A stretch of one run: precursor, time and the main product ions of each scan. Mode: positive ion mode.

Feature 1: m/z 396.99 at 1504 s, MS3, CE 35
m/z=387.7786, relInt=100
m/z=129.0329, relInt=97
m/z=216.2019, relInt=85
m/z=322.2724, relInt=58
m/z=364.0662, relInt=51
m/z=315.3207, relInt=50
m/z=150.1208, relInt=43
m/z=388.4170, relInt=43
m/z=331.3361, relInt=40
m/z=353.3922, relInt=38

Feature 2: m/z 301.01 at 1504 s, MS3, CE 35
m/z=281.9543, relInt=100
m/z=128.8882, relInt=68
m/z=157.1649, relInt=66
m/z=267.4528, relInt=22
m/z=289.6920, relInt=14
m/z=296.8623, relInt=13

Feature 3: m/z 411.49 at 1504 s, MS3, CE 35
m/z=402.9441, relInt=100
m/z=393.9434, relInt=9
m/z=309.3646, relInt=7
m/z=345.3990, relInt=5
m/z=336.5165, relInt=5
m/z=354.2360, relInt=5
m/z=337.7922, relInt=3
m/z=301.0835, relInt=3
m/z=133.0498, relInt=3
m/z=388.7505, relInt=2

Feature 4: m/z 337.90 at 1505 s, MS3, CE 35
m/z=329.4304, relInt=100
m/z=320.3597, relInt=33
m/z=186.0936, relInt=18
m/z=128.8918, relInt=13
m/z=315.1911, relInt=12
m/z=312.4039, relInt=10
m/z=263.3304, relInt=7
m/z=280.7727, relInt=7
m/z=187.2469, relInt=6
m/z=119.3588, relInt=5

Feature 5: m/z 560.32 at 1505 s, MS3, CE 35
m/z=542.4758, relInt=100
m/z=541.6733, relInt=31
m/z=270.3199, relInt=5
m/z=300.2632, relInt=5
m/z=497.0910, relInt=4
m/z=471.2241, relInt=4
m/z=515.3127, relInt=3
m/z=429.2492, relInt=3
m/z=356.1075, relInt=3
m/z=470.5066, relInt=2

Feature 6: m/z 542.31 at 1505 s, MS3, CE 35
m/z=524.3511, relInt=100
m/z=514.4321, relInt=29
m/z=506.1826, relInt=28
m/z=471.2116, relInt=18
m/z=523.1508, relInt=17
m/z=327.1787, relInt=16
m/z=346.3486, relInt=14
m/z=525.3403, relInt=13
m/z=479.1890, relInt=13
m/z=312.0634, relInt=12

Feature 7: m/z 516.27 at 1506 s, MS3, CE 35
m/z=445.2127, relInt=100
m/z=472.2570, relInt=58
m/z=374.5908, relInt=34
m/z=486.2675, relInt=21
m/z=383.0452, relInt=18
m/z=316.2388, relInt=10

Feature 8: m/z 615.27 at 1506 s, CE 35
m/z=516.3409, relInt=100
m/z=597.3638, relInt=58
m/z=571.4400, relInt=50
m/z=498.2534, relInt=16
m/z=517.3021, relInt=5
m/z=585.4808, relInt=5
m/z=470.3131, relInt=4
m/z=472.2656, relInt=3
m/z=565.5023, relInt=3
m/z=572.3384, relInt=2

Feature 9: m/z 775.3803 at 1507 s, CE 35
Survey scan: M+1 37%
m/z=560.2394, relInt=100
m/z=542.3239, relInt=96
m/z=561.3017, relInt=56
m/z=543.3799, relInt=54
m/z=559.2568, relInt=45
m/z=541.3638, relInt=35
m/z=759.3297, relInt=28
m/z=524.2726, relInt=24
m/z=562.3004, relInt=18
m/z=569.2764, relInt=17

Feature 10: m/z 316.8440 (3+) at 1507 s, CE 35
m/z=396.8578, relInt=100
m/z=301.1212, relInt=15
m/z=156.9348, relInt=7
m/z=294.9518, relInt=6
m/z=391.4227, relInt=6
m/z=129.0510, relInt=5
m/z=400.3596, relInt=4
m/z=295.6043, relInt=2

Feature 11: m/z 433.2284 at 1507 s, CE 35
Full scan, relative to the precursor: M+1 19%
m/z=261.2191, relInt=100
m/z=415.2227, relInt=80
m/z=268.1077, relInt=70
m/z=285.9308, relInt=27
m/z=397.0479, relInt=8
m/z=362.1347, relInt=7
m/z=243.1110, relInt=6
m/z=223.2594, relInt=5
m/z=148.0270, relInt=5
m/z=372.2664, relInt=4

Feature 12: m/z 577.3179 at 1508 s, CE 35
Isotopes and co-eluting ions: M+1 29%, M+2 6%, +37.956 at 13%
m/z=461.2200, relInt=100
m/z=443.2069, relInt=33
m/z=460.2130, relInt=32
m/z=560.3004, relInt=24
m/z=462.3427, relInt=19
m/z=425.2328, relInt=17
m/z=542.3587, relInt=13
m/z=442.1755, relInt=12
m/z=444.2728, relInt=10
m/z=561.3350, relInt=9

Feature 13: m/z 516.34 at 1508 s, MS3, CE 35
m/z=445.1970, relInt=100
m/z=472.3935, relInt=52
m/z=454.3528, relInt=37
m/z=498.2859, relInt=22
m/z=445.7978, relInt=6

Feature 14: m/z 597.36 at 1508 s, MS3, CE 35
m/z=498.3186, relInt=100
m/z=553.3799, relInt=14
m/z=242.1613, relInt=13
m/z=579.3530, relInt=12
m/z=441.2253, relInt=11
m/z=415.3631, relInt=10
m/z=561.6415, relInt=9
m/z=499.2173, relInt=7
m/z=380.9646, relInt=7
m/z=536.2695, relInt=7

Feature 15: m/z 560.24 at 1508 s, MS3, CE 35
m/z=542.3649, relInt=100
m/z=541.7519, relInt=62
m/z=524.2014, relInt=7
m/z=532.3501, relInt=6
m/z=523.3242, relInt=5
m/z=346.0010, relInt=4
m/z=470.9433, relInt=3
m/z=498.5284, relInt=3
m/z=514.2455, relInt=2
m/z=489.3704, relInt=2

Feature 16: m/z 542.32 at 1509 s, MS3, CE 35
m/z=524.3666, relInt=100
m/z=514.2547, relInt=35
m/z=506.2904, relInt=15
m/z=496.2741, relInt=7
m/z=355.2866, relInt=6
m/z=453.0909, relInt=6
m/z=525.2628, relInt=5
m/z=346.2999, relInt=5
m/z=497.4534, relInt=4
m/z=328.3784, relInt=3

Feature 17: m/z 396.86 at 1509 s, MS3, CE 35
m/z=388.0932, relInt=100
m/z=216.1669, relInt=89
m/z=372.9596, relInt=49
m/z=388.9489, relInt=39
m/z=357.3064, relInt=35
m/z=331.6777, relInt=33
m/z=350.2739, relInt=30
m/z=149.9642, relInt=28
m/z=286.7249, relInt=22
m/z=344.5059, relInt=21

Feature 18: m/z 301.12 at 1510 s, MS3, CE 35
m/z=279.6147, relInt=100
m/z=294.9941, relInt=65
m/z=157.0437, relInt=57
m/z=273.8595, relInt=49
m/z=289.7937, relInt=40
m/z=129.1855, relInt=21
m/z=285.6756, relInt=16
m/z=216.4497, relInt=7

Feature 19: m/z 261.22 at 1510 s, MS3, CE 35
m/z=148.0337, relInt=100
m/z=243.0539, relInt=33
m/z=85.8240, relInt=9
m/z=244.0916, relInt=3
m/z=215.1300, relInt=3

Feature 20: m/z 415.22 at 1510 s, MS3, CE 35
m/z=397.3711, relInt=100
m/z=372.3266, relInt=51
m/z=239.9255, relInt=33
m/z=267.8509, relInt=27
m/z=197.1927, relInt=22
m/z=370.8771, relInt=20
m/z=286.1966, relInt=18
m/z=354.3097, relInt=8
m/z=214.7563, relInt=5

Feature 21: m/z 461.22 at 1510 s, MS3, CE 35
m/z=443.3253, relInt=100
m/z=425.2026, relInt=41
m/z=442.6555, relInt=13
m/z=433.3083, relInt=9
m/z=362.1364, relInt=6
m/z=407.2205, relInt=3
m/z=398.0371, relInt=3
m/z=417.2283, relInt=2
m/z=260.3240, relInt=2

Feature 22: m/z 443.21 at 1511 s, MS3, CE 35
m/z=425.1629, relInt=100
m/z=407.2121, relInt=31
m/z=415.2957, relInt=19
m/z=343.9408, relInt=14
m/z=426.3418, relInt=13
m/z=398.2346, relInt=9
m/z=273.1681, relInt=8
m/z=326.1984, relInt=7
m/z=380.1827, relInt=6
m/z=408.2358, relInt=6

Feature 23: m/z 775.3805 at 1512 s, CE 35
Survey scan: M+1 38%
m/z=559.2972, relInt=100
m/z=541.2855, relInt=82
m/z=560.2499, relInt=28
m/z=542.2936, relInt=26
m/z=561.2553, relInt=14
m/z=523.2866, relInt=13
m/z=757.4257, relInt=10
m/z=531.2859, relInt=7
m/z=490.2116, relInt=5
m/z=524.4081, relInt=5

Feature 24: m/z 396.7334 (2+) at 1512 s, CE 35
m/z=388.4585, relInt=100
m/z=664.4316, relInt=27
m/z=551.3749, relInt=17
m/z=665.4750, relInt=8
m/z=129.0680, relInt=3
m/z=552.4052, relInt=3
m/z=518.4373, relInt=2

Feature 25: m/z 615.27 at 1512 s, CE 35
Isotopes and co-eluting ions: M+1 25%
m/z=516.2662, relInt=100
m/z=597.4031, relInt=54
m/z=571.4619, relInt=41
m/z=498.1930, relInt=13
m/z=598.3025, relInt=8
m/z=536.3306, relInt=7
m/z=470.3411, relInt=5
m/z=472.2630, relInt=4
m/z=427.3013, relInt=3
m/z=517.3316, relInt=3

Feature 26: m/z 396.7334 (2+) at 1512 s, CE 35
m/z=388.4319, relInt=100
m/z=664.4354, relInt=25
m/z=551.3494, relInt=15
m/z=665.5084, relInt=10
m/z=389.4122, relInt=7
m/z=129.0168, relInt=5
m/z=552.4210, relInt=4
m/z=666.4881, relInt=2
m/z=379.6419, relInt=2
m/z=518.3347, relInt=2

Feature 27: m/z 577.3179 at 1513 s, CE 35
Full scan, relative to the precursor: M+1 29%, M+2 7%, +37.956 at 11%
m/z=461.2232, relInt=100
m/z=443.1876, relInt=34
m/z=460.1808, relInt=21
m/z=560.2881, relInt=21
m/z=462.3320, relInt=19
m/z=425.1983, relInt=18
m/z=542.2711, relInt=18
m/z=442.1799, relInt=11
m/z=444.2895, relInt=9
m/z=561.3399, relInt=8

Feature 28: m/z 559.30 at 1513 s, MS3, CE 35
m/z=541.3208, relInt=100
m/z=523.2816, relInt=7
m/z=470.0893, relInt=6
m/z=531.3715, relInt=5
m/z=345.2384, relInt=3

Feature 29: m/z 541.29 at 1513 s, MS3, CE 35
m/z=523.2612, relInt=100
m/z=513.2733, relInt=36
m/z=412.1959, relInt=12
m/z=505.2406, relInt=11
m/z=452.2455, relInt=10
m/z=524.0810, relInt=9
m/z=345.0610, relInt=8
m/z=495.2425, relInt=8
m/z=327.1922, relInt=7
m/z=268.1293, relInt=6

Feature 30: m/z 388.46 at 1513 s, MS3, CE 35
m/z=379.7007, relInt=100
m/z=380.3824, relInt=23
m/z=225.0423, relInt=20
m/z=305.9981, relInt=20
m/z=315.4352, relInt=17
m/z=354.2829, relInt=15
m/z=297.4840, relInt=15
m/z=197.2449, relInt=14
m/z=294.1937, relInt=11
m/z=371.0941, relInt=11

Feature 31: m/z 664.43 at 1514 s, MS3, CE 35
m/z=518.4444, relInt=100
m/z=422.3798, relInt=19
m/z=371.3060, relInt=18
m/z=500.3567, relInt=15
m/z=646.4516, relInt=12
m/z=294.2200, relInt=11
m/z=482.4034, relInt=7
m/z=551.4152, relInt=6
m/z=629.4892, relInt=5
m/z=647.4819, relInt=5

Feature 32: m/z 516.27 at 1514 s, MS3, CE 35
m/z=498.4056, relInt=100
m/z=472.2846, relInt=74
m/z=445.2050, relInt=64
m/z=427.2839, relInt=16
m/z=499.6718, relInt=9
m/z=260.3956, relInt=7
m/z=399.1476, relInt=4

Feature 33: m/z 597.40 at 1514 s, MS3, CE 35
m/z=498.3210, relInt=100
m/z=553.4531, relInt=51
m/z=567.3279, relInt=48
m/z=579.2551, relInt=32
m/z=561.4857, relInt=15
m/z=452.2984, relInt=12
m/z=396.9586, relInt=10
m/z=158.0469, relInt=8
m/z=480.4257, relInt=8
m/z=492.0869, relInt=8

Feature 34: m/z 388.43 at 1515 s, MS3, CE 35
m/z=379.6400, relInt=100
m/z=197.0993, relInt=53
m/z=225.2429, relInt=33
m/z=380.3442, relInt=30
m/z=354.3821, relInt=21
m/z=294.9849, relInt=20
m/z=147.0014, relInt=19
m/z=370.9062, relInt=19
m/z=315.3893, relInt=16
m/z=365.7445, relInt=14

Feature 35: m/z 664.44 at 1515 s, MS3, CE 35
m/z=518.5093, relInt=100
m/z=500.4265, relInt=38
m/z=422.3112, relInt=27
m/z=371.2369, relInt=16
m/z=242.9276, relInt=9
m/z=386.5958, relInt=7
m/z=646.6733, relInt=6
m/z=294.2556, relInt=5
m/z=551.2109, relInt=5
m/z=628.5147, relInt=4

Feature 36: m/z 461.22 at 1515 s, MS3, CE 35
m/z=443.2240, relInt=100
m/z=425.2409, relInt=61
m/z=433.3188, relInt=16
m/z=407.3068, relInt=4
m/z=417.3878, relInt=4
m/z=362.3715, relInt=3
m/z=415.3773, relInt=3
m/z=273.1696, relInt=2

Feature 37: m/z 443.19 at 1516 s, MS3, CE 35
m/z=425.2198, relInt=100
m/z=426.2476, relInt=19
m/z=343.5436, relInt=13
m/z=327.4354, relInt=10
m/z=341.4444, relInt=9
m/z=323.3158, relInt=8
m/z=282.0138, relInt=8
m/z=397.9706, relInt=6
m/z=200.1367, relInt=5
m/z=324.2249, relInt=4

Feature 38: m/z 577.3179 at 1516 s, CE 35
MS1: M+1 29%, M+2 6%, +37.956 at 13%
m/z=460.1907, relInt=100
m/z=442.2101, relInt=52
m/z=424.1941, relInt=30
m/z=559.3359, relInt=21
m/z=541.3564, relInt=18
m/z=371.1951, relInt=7
m/z=432.3737, relInt=6
m/z=389.2471, relInt=6
m/z=523.2607, relInt=5
m/z=361.1996, relInt=4

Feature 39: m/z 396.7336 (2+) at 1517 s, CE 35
m/z=388.4318, relInt=100
m/z=664.4476, relInt=26
m/z=551.3908, relInt=15
m/z=665.5142, relInt=7
m/z=129.0671, relInt=4
m/z=552.5727, relInt=4
m/z=371.1967, relInt=3
m/z=646.4964, relInt=2
m/z=379.9771, relInt=2
m/z=518.4523, relInt=2

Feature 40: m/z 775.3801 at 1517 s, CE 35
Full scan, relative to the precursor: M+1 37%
m/z=559.2765, relInt=100
m/z=541.2961, relInt=79
m/z=560.2968, relInt=43
m/z=542.2680, relInt=40
m/z=523.3305, relInt=15
m/z=561.2308, relInt=14
m/z=531.4645, relInt=9
m/z=757.4025, relInt=8
m/z=524.3812, relInt=7
m/z=562.3287, relInt=7

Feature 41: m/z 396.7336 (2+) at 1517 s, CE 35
m/z=388.4748, relInt=100
m/z=664.4374, relInt=28
m/z=551.3393, relInt=13
m/z=665.4485, relInt=10
m/z=389.4237, relInt=5
m/z=129.0714, relInt=5
m/z=552.5077, relInt=5
m/z=379.7946, relInt=3
m/z=646.5123, relInt=2
m/z=628.5883, relInt=2

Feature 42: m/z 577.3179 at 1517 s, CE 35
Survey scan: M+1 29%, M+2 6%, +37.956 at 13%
m/z=461.2498, relInt=100
m/z=443.1335, relInt=45
m/z=460.3323, relInt=33
m/z=560.3206, relInt=27
m/z=425.2092, relInt=18
m/z=542.2465, relInt=18
m/z=462.2505, relInt=17
m/z=442.1319, relInt=14
m/z=444.1720, relInt=8
m/z=424.3452, relInt=8

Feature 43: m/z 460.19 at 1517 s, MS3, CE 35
m/z=442.1844, relInt=100
m/z=424.2190, relInt=47
m/z=432.3277, relInt=10
m/z=272.2394, relInt=4
m/z=361.2263, relInt=4
m/z=342.9875, relInt=4
m/z=425.3433, relInt=4
m/z=416.4073, relInt=3
m/z=414.2496, relInt=2

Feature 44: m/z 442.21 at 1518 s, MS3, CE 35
m/z=424.2126, relInt=100
m/z=425.1980, relInt=32
m/z=343.0815, relInt=28
m/z=406.1957, relInt=21
m/z=272.1005, relInt=12
m/z=407.2740, relInt=10
m/z=397.2292, relInt=9
m/z=396.4084, relInt=7
m/z=254.2677, relInt=5
m/z=378.8965, relInt=5

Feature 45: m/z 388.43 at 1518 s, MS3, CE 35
m/z=379.7961, relInt=100
m/z=225.0584, relInt=38
m/z=197.1663, relInt=35
m/z=294.2004, relInt=22
m/z=370.9239, relInt=17
m/z=147.0288, relInt=14
m/z=354.2058, relInt=10
m/z=282.6627, relInt=9
m/z=314.9717, relInt=9
m/z=258.1033, relInt=8

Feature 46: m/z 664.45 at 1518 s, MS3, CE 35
m/z=518.5319, relInt=100
m/z=422.3428, relInt=35
m/z=371.1075, relInt=15
m/z=646.3680, relInt=13
m/z=500.5173, relInt=11
m/z=629.6019, relInt=6
m/z=276.2548, relInt=6
m/z=258.2332, relInt=6
m/z=433.5518, relInt=6
m/z=482.4143, relInt=5

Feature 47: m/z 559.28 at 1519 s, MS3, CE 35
m/z=541.3226, relInt=100
m/z=523.2891, relInt=6
m/z=470.1323, relInt=6
m/z=375.2410, relInt=4
m/z=531.4306, relInt=2
m/z=344.9202, relInt=2

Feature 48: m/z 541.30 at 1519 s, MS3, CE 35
m/z=523.3299, relInt=100
m/z=513.3875, relInt=35
m/z=495.4228, relInt=13
m/z=505.4288, relInt=9
m/z=394.0222, relInt=7
m/z=469.8937, relInt=6
m/z=327.1454, relInt=5
m/z=412.3945, relInt=5
m/z=213.2364, relInt=4
m/z=345.1913, relInt=4

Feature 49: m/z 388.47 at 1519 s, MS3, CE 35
m/z=379.7445, relInt=100
m/z=380.3911, relInt=34
m/z=356.6241, relInt=26
m/z=197.0905, relInt=26
m/z=371.2195, relInt=24
m/z=324.1870, relInt=23
m/z=146.9926, relInt=21
m/z=353.4950, relInt=15
m/z=294.3212, relInt=13
m/z=225.0642, relInt=13

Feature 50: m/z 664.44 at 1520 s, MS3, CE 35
m/z=518.4091, relInt=100
m/z=500.4194, relInt=27
m/z=422.3498, relInt=26
m/z=371.1715, relInt=25
m/z=646.5280, relInt=13
m/z=294.1821, relInt=9
m/z=628.5530, relInt=8
m/z=551.3829, relInt=8
m/z=243.1967, relInt=5
m/z=276.7179, relInt=5

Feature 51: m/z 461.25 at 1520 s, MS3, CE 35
m/z=443.2044, relInt=100
m/z=425.2963, relInt=41
m/z=433.3390, relInt=10
m/z=424.5473, relInt=6
m/z=407.2238, relInt=5
m/z=408.1457, relInt=4
m/z=362.3540, relInt=3
m/z=398.1436, relInt=3
m/z=417.2666, relInt=3
m/z=399.7031, relInt=3

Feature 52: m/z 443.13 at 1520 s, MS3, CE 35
m/z=425.2039, relInt=100
m/z=407.6968, relInt=25
m/z=426.3363, relInt=22
m/z=344.2223, relInt=12
m/z=406.8313, relInt=10
m/z=397.1205, relInt=10
m/z=408.4068, relInt=6
m/z=415.2190, relInt=5
m/z=343.2407, relInt=5
m/z=398.3388, relInt=5

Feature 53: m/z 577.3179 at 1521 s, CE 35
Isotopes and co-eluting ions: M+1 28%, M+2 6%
m/z=460.3073, relInt=100
m/z=442.2623, relInt=48
m/z=424.1669, relInt=24
m/z=559.2386, relInt=19
m/z=541.3651, relInt=17
m/z=432.2440, relInt=8
m/z=371.1298, relInt=6
m/z=523.3272, relInt=6
m/z=389.1265, relInt=4
m/z=406.2111, relInt=4

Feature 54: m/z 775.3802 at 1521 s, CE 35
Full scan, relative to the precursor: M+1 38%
m/z=559.3547, relInt=100
m/z=541.3589, relInt=99
m/z=561.3760, relInt=16
m/z=523.2921, relInt=16
m/z=757.3325, relInt=12
m/z=531.3348, relInt=11
m/z=490.3080, relInt=6
m/z=513.3672, relInt=5
m/z=656.3522, relInt=3
m/z=345.2207, relInt=3

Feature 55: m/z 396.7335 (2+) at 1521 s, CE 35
m/z=388.4113, relInt=100
m/z=664.4068, relInt=30
m/z=551.3619, relInt=17
m/z=665.5264, relInt=8
m/z=129.0019, relInt=3
m/z=552.4189, relInt=3
m/z=628.4354, relInt=3
m/z=422.4182, relInt=3
m/z=379.8033, relInt=3
m/z=646.5837, relInt=2

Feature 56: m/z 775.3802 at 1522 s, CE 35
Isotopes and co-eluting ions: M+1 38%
m/z=559.3171, relInt=100
m/z=541.3174, relInt=81
m/z=560.2602, relInt=23
m/z=542.3270, relInt=18
m/z=561.2895, relInt=13
m/z=523.2610, relInt=13
m/z=757.4133, relInt=9
m/z=531.3613, relInt=6
m/z=490.3362, relInt=5
m/z=513.2308, relInt=3

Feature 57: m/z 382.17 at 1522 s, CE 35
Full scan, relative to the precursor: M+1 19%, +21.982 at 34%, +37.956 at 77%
m/z=220.0989, relInt=100
m/z=365.3980, relInt=4
m/z=373.2747, relInt=3
m/z=202.0621, relInt=3
m/z=229.0201, relInt=3
m/z=201.0557, relInt=2

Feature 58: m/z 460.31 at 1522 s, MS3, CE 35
m/z=442.2074, relInt=100
m/z=424.2230, relInt=47
m/z=432.3528, relInt=10
m/z=361.2039, relInt=7
m/z=272.2167, relInt=5
m/z=359.2934, relInt=3
m/z=414.1751, relInt=3
m/z=406.2002, relInt=3
m/z=415.3071, relInt=3
m/z=343.1981, relInt=2

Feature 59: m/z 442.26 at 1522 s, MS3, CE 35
m/z=424.1587, relInt=100
m/z=425.2120, relInt=24
m/z=343.0465, relInt=21
m/z=406.2511, relInt=17
m/z=397.1765, relInt=11
m/z=407.1689, relInt=10
m/z=272.1011, relInt=9
m/z=325.2165, relInt=9
m/z=396.3619, relInt=7
m/z=414.3084, relInt=6

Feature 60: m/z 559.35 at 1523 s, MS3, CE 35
m/z=541.2953, relInt=100
m/z=523.2708, relInt=9
m/z=531.3027, relInt=5
m/z=470.0662, relInt=3
m/z=513.4094, relInt=3
m/z=345.2101, relInt=2
m/z=428.2762, relInt=2

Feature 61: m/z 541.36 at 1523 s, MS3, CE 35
m/z=523.3702, relInt=100
m/z=513.2900, relInt=21
m/z=505.4139, relInt=13
m/z=470.2618, relInt=9
m/z=495.3904, relInt=7
m/z=452.2348, relInt=7
m/z=428.2549, relInt=6
m/z=345.1861, relInt=6
m/z=251.2068, relInt=5
m/z=327.2373, relInt=4

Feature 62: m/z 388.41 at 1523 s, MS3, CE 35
m/z=379.6531, relInt=100
m/z=225.1457, relInt=41
m/z=370.6683, relInt=31
m/z=197.1126, relInt=28
m/z=371.3650, relInt=27
m/z=354.2674, relInt=25
m/z=306.5436, relInt=16
m/z=146.9711, relInt=15
m/z=365.8417, relInt=11
m/z=258.1734, relInt=11

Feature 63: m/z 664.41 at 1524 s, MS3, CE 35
m/z=518.3997, relInt=100
m/z=422.4316, relInt=36
m/z=500.5507, relInt=15
m/z=371.3248, relInt=14
m/z=551.3836, relInt=13
m/z=499.7595, relInt=11
m/z=629.5783, relInt=7
m/z=646.5947, relInt=5
m/z=647.5253, relInt=5
m/z=433.1449, relInt=4

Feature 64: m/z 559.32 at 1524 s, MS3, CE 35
m/z=541.3452, relInt=100
m/z=523.2651, relInt=11
m/z=531.3903, relInt=8
m/z=345.1749, relInt=2
m/z=513.3882, relInt=2

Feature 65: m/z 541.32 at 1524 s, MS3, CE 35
m/z=523.2609, relInt=100
m/z=513.3633, relInt=35
m/z=524.3931, relInt=11
m/z=505.2532, relInt=11
m/z=428.1586, relInt=11
m/z=452.2126, relInt=8
m/z=506.4384, relInt=7
m/z=470.3129, relInt=6
m/z=496.3230, relInt=4
m/z=394.3461, relInt=4

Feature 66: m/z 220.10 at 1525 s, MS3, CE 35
m/z=202.0376, relInt=100
m/z=184.0263, relInt=25
m/z=89.8861, relInt=20
m/z=174.1360, relInt=4
m/z=115.8865, relInt=2

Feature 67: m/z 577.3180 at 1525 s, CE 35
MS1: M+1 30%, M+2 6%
m/z=460.2257, relInt=100
m/z=442.2377, relInt=51
m/z=424.1886, relInt=27
m/z=559.3500, relInt=20
m/z=541.2841, relInt=18
m/z=432.3060, relInt=7
m/z=371.2036, relInt=6
m/z=389.1820, relInt=5
m/z=361.2009, relInt=4
m/z=523.2595, relInt=4

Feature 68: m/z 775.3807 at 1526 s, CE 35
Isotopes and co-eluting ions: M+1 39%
m/z=559.3049, relInt=100
m/z=541.3657, relInt=87
m/z=523.3090, relInt=17
m/z=561.2740, relInt=13
m/z=757.3676, relInt=10
m/z=531.3224, relInt=7
m/z=490.3266, relInt=5
m/z=513.2233, relInt=4
m/z=345.2331, relInt=3
m/z=656.2722, relInt=3

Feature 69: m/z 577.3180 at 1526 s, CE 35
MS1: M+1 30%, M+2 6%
m/z=460.2484, relInt=100
m/z=442.1900, relInt=44
m/z=461.2303, relInt=23
m/z=559.2951, relInt=20
m/z=424.2255, relInt=20
m/z=541.2726, relInt=11
m/z=443.3000, relInt=9
m/z=560.3798, relInt=7
m/z=542.2921, relInt=6
m/z=425.2475, relInt=6

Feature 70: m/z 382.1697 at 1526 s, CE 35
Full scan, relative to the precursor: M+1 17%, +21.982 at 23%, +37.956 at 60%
m/z=220.0790, relInt=100
m/z=365.7734, relInt=4
m/z=202.1293, relInt=4

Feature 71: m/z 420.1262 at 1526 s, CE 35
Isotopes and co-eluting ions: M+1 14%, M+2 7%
m/z=303.1804, relInt=100
m/z=402.4501, relInt=68
m/z=405.2345, relInt=67
m/z=411.6857, relInt=66
m/z=293.3214, relInt=50
m/z=373.9377, relInt=33
m/z=306.7289, relInt=17
m/z=370.7829, relInt=15
m/z=149.9645, relInt=15
m/z=356.3478, relInt=14

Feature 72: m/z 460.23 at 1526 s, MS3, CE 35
m/z=442.1980, relInt=100
m/z=424.2160, relInt=51
m/z=432.2223, relInt=10
m/z=272.2417, relInt=8
m/z=361.1215, relInt=6
m/z=343.0365, relInt=6
m/z=406.1584, relInt=4
m/z=414.2029, relInt=3
m/z=288.2333, relInt=3
m/z=341.0302, relInt=3

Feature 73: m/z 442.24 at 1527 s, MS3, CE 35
m/z=424.2136, relInt=100
m/z=343.0688, relInt=24
m/z=425.2709, relInt=17
m/z=406.2389, relInt=15
m/z=407.2821, relInt=13
m/z=397.1063, relInt=8
m/z=396.1812, relInt=6
m/z=341.0005, relInt=6
m/z=325.1680, relInt=6
m/z=414.2191, relInt=5

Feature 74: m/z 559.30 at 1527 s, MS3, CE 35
m/z=541.2989, relInt=100
m/z=523.3723, relInt=10
m/z=531.2991, relInt=7
m/z=345.2479, relInt=4
m/z=513.3323, relInt=3
m/z=375.2121, relInt=2

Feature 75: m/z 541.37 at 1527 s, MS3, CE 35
m/z=523.3235, relInt=100
m/z=513.3229, relInt=31
m/z=505.2531, relInt=10
m/z=496.3951, relInt=6
m/z=470.1768, relInt=6
m/z=274.2111, relInt=6
m/z=452.2409, relInt=6
m/z=495.2937, relInt=5
m/z=524.3807, relInt=4
m/z=506.2175, relInt=4

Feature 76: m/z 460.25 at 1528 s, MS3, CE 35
m/z=442.1784, relInt=100
m/z=424.2310, relInt=55
m/z=432.2727, relInt=11
m/z=361.1973, relInt=6
m/z=407.2007, relInt=4
m/z=406.2105, relInt=4
m/z=343.1658, relInt=4
m/z=272.1451, relInt=3
m/z=416.4158, relInt=3
m/z=398.2225, relInt=2

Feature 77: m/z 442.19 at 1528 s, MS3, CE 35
m/z=424.1893, relInt=100
m/z=343.0724, relInt=30
m/z=425.2440, relInt=24
m/z=406.2210, relInt=22
m/z=397.1663, relInt=14
m/z=272.1497, relInt=13
m/z=396.1458, relInt=11
m/z=407.0672, relInt=10
m/z=414.1548, relInt=8
m/z=325.3795, relInt=4

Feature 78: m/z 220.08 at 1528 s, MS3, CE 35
m/z=202.1440, relInt=100
m/z=89.8975, relInt=27
m/z=184.0704, relInt=26
m/z=174.0634, relInt=5
m/z=115.7856, relInt=4
m/z=166.2780, relInt=2

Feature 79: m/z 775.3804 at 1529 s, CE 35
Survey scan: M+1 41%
m/z=559.2693, relInt=100
m/z=541.3184, relInt=80
m/z=523.2600, relInt=14
m/z=561.3002, relInt=13
m/z=757.3919, relInt=9
m/z=531.3424, relInt=9
m/z=490.2717, relInt=4
m/z=513.2148, relInt=4
m/z=470.2365, relInt=3
m/z=656.4710, relInt=3

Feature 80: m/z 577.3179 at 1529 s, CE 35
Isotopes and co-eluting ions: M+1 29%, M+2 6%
m/z=460.2385, relInt=100
m/z=442.1815, relInt=40
m/z=461.2545, relInt=20
m/z=559.2787, relInt=19
m/z=424.2031, relInt=18
m/z=541.3371, relInt=13
m/z=443.2720, relInt=11
m/z=425.2676, relInt=7
m/z=432.2567, relInt=6
m/z=389.1442, relInt=6

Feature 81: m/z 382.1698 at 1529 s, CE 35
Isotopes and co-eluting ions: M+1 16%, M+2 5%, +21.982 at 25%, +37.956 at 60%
m/z=220.1641, relInt=100
m/z=373.1846, relInt=3
m/z=202.1291, relInt=3
m/z=201.2003, relInt=2

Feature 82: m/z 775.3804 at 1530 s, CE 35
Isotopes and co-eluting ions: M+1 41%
m/z=560.2606, relInt=100
m/z=542.3604, relInt=85
m/z=759.5260, relInt=43
m/z=541.3251, relInt=40
m/z=561.3471, relInt=37
m/z=543.3885, relInt=37
m/z=559.3357, relInt=36
m/z=587.3228, relInt=27
m/z=569.2127, relInt=26
m/z=524.3176, relInt=22

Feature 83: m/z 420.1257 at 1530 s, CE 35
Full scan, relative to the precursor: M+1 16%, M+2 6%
m/z=404.9614, relInt=100
m/z=399.0390, relInt=82
m/z=303.0898, relInt=46
m/z=377.8707, relInt=42
m/z=390.4265, relInt=36
m/z=397.8848, relInt=27
m/z=411.4807, relInt=15
m/z=410.7852, relInt=14
m/z=284.9285, relInt=13
m/z=212.9562, relInt=13

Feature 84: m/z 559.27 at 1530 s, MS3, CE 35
m/z=541.3373, relInt=100
m/z=523.2354, relInt=13
m/z=531.3123, relInt=6
m/z=513.3671, relInt=3
m/z=375.2872, relInt=3
m/z=345.2231, relInt=2
m/z=488.0887, relInt=2

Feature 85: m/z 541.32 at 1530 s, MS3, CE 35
m/z=523.3821, relInt=100
m/z=513.2779, relInt=31
m/z=505.3328, relInt=9
m/z=327.0968, relInt=8
m/z=470.0820, relInt=8
m/z=412.1438, relInt=6
m/z=345.2064, relInt=5
m/z=452.1023, relInt=5
m/z=496.3305, relInt=5
m/z=251.1701, relInt=5

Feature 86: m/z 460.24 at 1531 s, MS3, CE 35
m/z=442.2082, relInt=100
m/z=424.1870, relInt=46
m/z=432.2338, relInt=9
m/z=272.1905, relInt=6
m/z=359.2157, relInt=4
m/z=343.1748, relInt=4
m/z=406.2647, relInt=4
m/z=361.2469, relInt=3
m/z=415.4588, relInt=3
m/z=407.0774, relInt=3

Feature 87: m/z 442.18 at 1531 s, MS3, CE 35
m/z=424.2022, relInt=100
m/z=343.0822, relInt=27
m/z=406.2414, relInt=17
m/z=425.3087, relInt=17
m/z=407.2479, relInt=10
m/z=397.2237, relInt=9
m/z=324.9872, relInt=8
m/z=272.2063, relInt=7
m/z=254.2462, relInt=6
m/z=341.2125, relInt=5

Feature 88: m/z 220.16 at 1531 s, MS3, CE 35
m/z=202.0803, relInt=100
m/z=89.9304, relInt=25
m/z=184.0540, relInt=23
m/z=174.0939, relInt=3
m/z=115.9121, relInt=3

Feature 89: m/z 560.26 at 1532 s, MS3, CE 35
m/z=542.4081, relInt=100
m/z=541.3221, relInt=22
m/z=524.3991, relInt=21
m/z=410.1523, relInt=5
m/z=515.6560, relInt=5
m/z=264.6434, relInt=5
m/z=532.2612, relInt=4
m/z=280.3953, relInt=4
m/z=327.0327, relInt=4
m/z=428.3878, relInt=4

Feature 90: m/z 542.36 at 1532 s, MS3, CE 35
m/z=524.4534, relInt=100
m/z=514.3159, relInt=66
m/z=506.1664, relInt=26
m/z=328.1754, relInt=14
m/z=327.5386, relInt=13
m/z=497.5139, relInt=12
m/z=498.1937, relInt=11
m/z=340.1224, relInt=9
m/z=309.5695, relInt=9
m/z=345.4188, relInt=9

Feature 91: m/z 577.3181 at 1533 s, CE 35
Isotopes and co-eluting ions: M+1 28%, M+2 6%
m/z=460.2321, relInt=100
m/z=442.1865, relInt=47
m/z=461.2121, relInt=25
m/z=559.3087, relInt=20
m/z=424.1970, relInt=20
m/z=541.2842, relInt=12
m/z=443.1913, relInt=11
m/z=560.4016, relInt=6
m/z=371.2055, relInt=6
m/z=425.2075, relInt=6

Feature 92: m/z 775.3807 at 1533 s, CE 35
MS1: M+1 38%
m/z=560.2255, relInt=100
m/z=542.3373, relInt=77
m/z=759.5572, relInt=52
m/z=559.2379, relInt=49
m/z=561.3248, relInt=47
m/z=587.2610, relInt=40
m/z=541.3386, relInt=39
m/z=569.2944, relInt=33
m/z=543.3052, relInt=32
m/z=640.4008, relInt=32

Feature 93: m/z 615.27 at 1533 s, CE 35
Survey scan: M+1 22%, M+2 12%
m/z=516.2154, relInt=100
m/z=597.4083, relInt=70
m/z=571.4489, relInt=67
m/z=498.2967, relInt=8
m/z=470.3082, relInt=8
m/z=580.2725, relInt=5
m/z=536.6179, relInt=4
m/z=585.2547, relInt=4
m/z=472.4231, relInt=3
m/z=517.4568, relInt=3

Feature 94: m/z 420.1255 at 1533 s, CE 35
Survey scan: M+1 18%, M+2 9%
m/z=402.8268, relInt=100
m/z=275.2352, relInt=70
m/z=398.2430, relInt=50
m/z=404.9659, relInt=32
m/z=303.0735, relInt=7

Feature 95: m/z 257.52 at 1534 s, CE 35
m/z=251.7540, relInt=100
m/z=199.0820, relInt=13
m/z=85.9346, relInt=10
m/z=147.1516, relInt=9
m/z=129.0584, relInt=7
m/z=227.0387, relInt=7
m/z=245.8416, relInt=6
m/z=130.0911, relInt=4
m/z=242.1506, relInt=3
m/z=239.2204, relInt=3

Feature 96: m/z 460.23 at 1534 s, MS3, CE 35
m/z=442.2399, relInt=100
m/z=424.1812, relInt=48
m/z=432.3074, relInt=12
m/z=361.1692, relInt=5
m/z=406.0227, relInt=5
m/z=272.1329, relInt=4
m/z=416.2090, relInt=4
m/z=359.3562, relInt=3
m/z=342.9462, relInt=3
m/z=415.2325, relInt=2

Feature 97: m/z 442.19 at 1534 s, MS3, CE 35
m/z=424.2694, relInt=100
m/z=343.1127, relInt=26
m/z=406.1566, relInt=25
m/z=425.2737, relInt=18
m/z=407.1331, relInt=12
m/z=414.1642, relInt=8
m/z=397.2860, relInt=8
m/z=325.1795, relInt=7
m/z=254.1632, relInt=6
m/z=396.3400, relInt=5

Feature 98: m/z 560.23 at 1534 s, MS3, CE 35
m/z=542.3620, relInt=100
m/z=541.3358, relInt=32
m/z=524.3207, relInt=17
m/z=532.2192, relInt=5
m/z=523.2138, relInt=4
m/z=440.3621, relInt=4
m/z=376.2078, relInt=3
m/z=497.6642, relInt=3
m/z=479.2297, relInt=3
m/z=412.5236, relInt=3

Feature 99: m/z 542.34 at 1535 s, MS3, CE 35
m/z=524.2818, relInt=100
m/z=514.3921, relInt=27
m/z=506.2095, relInt=14
m/z=496.3943, relInt=9
m/z=346.2186, relInt=6
m/z=525.3220, relInt=5
m/z=413.1865, relInt=5
m/z=352.2717, relInt=5
m/z=435.2784, relInt=4
m/z=429.4247, relInt=4

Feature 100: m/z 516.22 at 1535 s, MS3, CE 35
m/z=472.3687, relInt=100
m/z=498.4892, relInt=96
m/z=445.3351, relInt=93
m/z=427.3245, relInt=30
m/z=486.5446, relInt=22
m/z=181.2209, relInt=11
m/z=399.3398, relInt=8
m/z=365.6637, relInt=4

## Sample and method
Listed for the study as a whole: food metagenome, blank sample
MS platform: LTQ-FT (Thermo Fisher Scientific)
Run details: food: Yogurt; organism: food metagenome
Title: Untargeted metabolome analysis of foods using LC-MS (1)
